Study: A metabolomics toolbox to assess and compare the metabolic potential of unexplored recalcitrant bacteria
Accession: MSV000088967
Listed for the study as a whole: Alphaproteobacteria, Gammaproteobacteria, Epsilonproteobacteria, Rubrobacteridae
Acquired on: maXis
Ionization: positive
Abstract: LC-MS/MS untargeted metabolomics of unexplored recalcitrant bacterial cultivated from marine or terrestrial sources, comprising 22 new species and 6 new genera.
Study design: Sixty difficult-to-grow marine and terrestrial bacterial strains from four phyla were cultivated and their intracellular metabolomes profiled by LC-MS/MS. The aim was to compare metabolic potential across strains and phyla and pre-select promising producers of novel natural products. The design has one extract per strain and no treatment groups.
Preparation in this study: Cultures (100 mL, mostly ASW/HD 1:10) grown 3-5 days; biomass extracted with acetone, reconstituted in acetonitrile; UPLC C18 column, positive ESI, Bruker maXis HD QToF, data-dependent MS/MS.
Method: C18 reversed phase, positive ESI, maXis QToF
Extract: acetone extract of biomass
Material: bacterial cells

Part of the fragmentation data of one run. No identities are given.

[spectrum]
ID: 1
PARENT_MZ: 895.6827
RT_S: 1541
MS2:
  (309.2784,9)
  (895.6826,999)

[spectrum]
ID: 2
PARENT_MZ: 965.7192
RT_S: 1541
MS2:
  (683.4716,13)
  (755.4888,7)
  (965.7244,999)

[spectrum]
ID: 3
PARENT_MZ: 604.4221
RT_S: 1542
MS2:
  (604.4221,999)

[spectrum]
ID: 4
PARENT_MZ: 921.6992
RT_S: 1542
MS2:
  (639.4425,8)
  (711.4679,6)
  (921.7006,999)

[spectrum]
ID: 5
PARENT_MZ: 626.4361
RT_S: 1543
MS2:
  (626.4368,999)

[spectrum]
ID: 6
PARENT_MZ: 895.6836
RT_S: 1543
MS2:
  (895.6847,999)

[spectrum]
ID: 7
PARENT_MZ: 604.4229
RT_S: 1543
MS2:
  (604.4231,999)

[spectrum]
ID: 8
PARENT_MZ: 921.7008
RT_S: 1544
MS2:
  (711.4641,5)
  (921.6999,999)

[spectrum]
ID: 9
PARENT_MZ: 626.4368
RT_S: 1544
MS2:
  (309.2788,5)
  (626.4362,999)

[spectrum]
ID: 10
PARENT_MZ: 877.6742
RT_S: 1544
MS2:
  (877.6738,999)

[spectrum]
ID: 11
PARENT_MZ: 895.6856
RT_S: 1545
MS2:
  (895.6835,999)

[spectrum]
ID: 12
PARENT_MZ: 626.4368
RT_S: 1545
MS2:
  (626.4358,999)

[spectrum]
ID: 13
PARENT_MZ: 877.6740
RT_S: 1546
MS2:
  (595.4183,7)
  (667.4398,5)
  (877.6736,999)

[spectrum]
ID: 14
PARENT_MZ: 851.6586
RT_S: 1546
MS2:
  (626.4382,10)
  (851.6576,999)

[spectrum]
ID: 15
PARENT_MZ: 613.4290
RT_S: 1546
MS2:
  (309.2787,27)
  (613.4286,999)

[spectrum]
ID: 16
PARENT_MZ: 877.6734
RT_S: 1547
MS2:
  (877.6736,999)

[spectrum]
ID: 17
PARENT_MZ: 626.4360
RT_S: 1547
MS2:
  (626.4366,999)

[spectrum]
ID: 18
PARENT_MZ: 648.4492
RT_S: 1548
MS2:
  (309.2789,13)
  (613.4293,19)
  (613.9296,10)
  (614.4319,7)
  (648.4495,999)

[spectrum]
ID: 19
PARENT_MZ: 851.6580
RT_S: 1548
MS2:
  (226.9513,13)
  (265.9637,8)
  (626.4391,8)
  (648.4496,10)
  (648.9516,9)
  (851.6583,999)

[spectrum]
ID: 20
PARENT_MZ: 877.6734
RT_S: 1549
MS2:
  (877.6740,999)

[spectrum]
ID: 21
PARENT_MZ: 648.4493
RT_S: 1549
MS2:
  (309.2798,12)
  (613.4281,6)
  (648.4496,999)

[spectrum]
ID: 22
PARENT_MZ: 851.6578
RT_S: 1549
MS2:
  (226.9518,13)
  (648.4498,23)
  (648.9523,16)
  (649.4545,9)
  (851.6584,999)

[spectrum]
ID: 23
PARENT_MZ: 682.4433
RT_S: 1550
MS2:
  (613.4299,46)
  (613.9315,38)
  (614.4326,15)
  (626.4359,18)
  (626.9409,19)
  (648.4501,999)
  (648.9517,768)
  (649.4529,319)
  (649.9553,97)
  (650.4554,23)

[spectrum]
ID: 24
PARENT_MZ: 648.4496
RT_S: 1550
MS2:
  (309.2790,16)
  (648.4496,999)

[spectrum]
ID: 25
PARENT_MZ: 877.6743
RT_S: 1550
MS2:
  (877.6741,999)

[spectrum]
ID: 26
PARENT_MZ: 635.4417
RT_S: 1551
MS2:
  (283.2639,9)
  (309.2791,33)
  (633.4533,12)
  (635.4413,999)

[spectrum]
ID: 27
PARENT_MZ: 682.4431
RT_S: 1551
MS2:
  (613.4282,21)
  (613.9299,10)
  (648.4497,999)
  (648.9515,743)
  (649.4526,280)
  (649.9550,108)
  (650.4564,20)

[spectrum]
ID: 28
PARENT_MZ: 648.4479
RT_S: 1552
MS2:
  (309.2791,15)
  (310.2822,5)
  (648.4489,999)

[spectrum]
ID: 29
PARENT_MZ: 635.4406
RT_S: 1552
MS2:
  (309.2786,32)
  (310.2819,7)
  (633.4457,12)
  (635.4411,999)

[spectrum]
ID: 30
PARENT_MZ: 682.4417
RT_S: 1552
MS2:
  (648.4490,999)
  (648.9506,812)
  (649.4523,343)
  (649.9546,114)
  (650.4546,23)
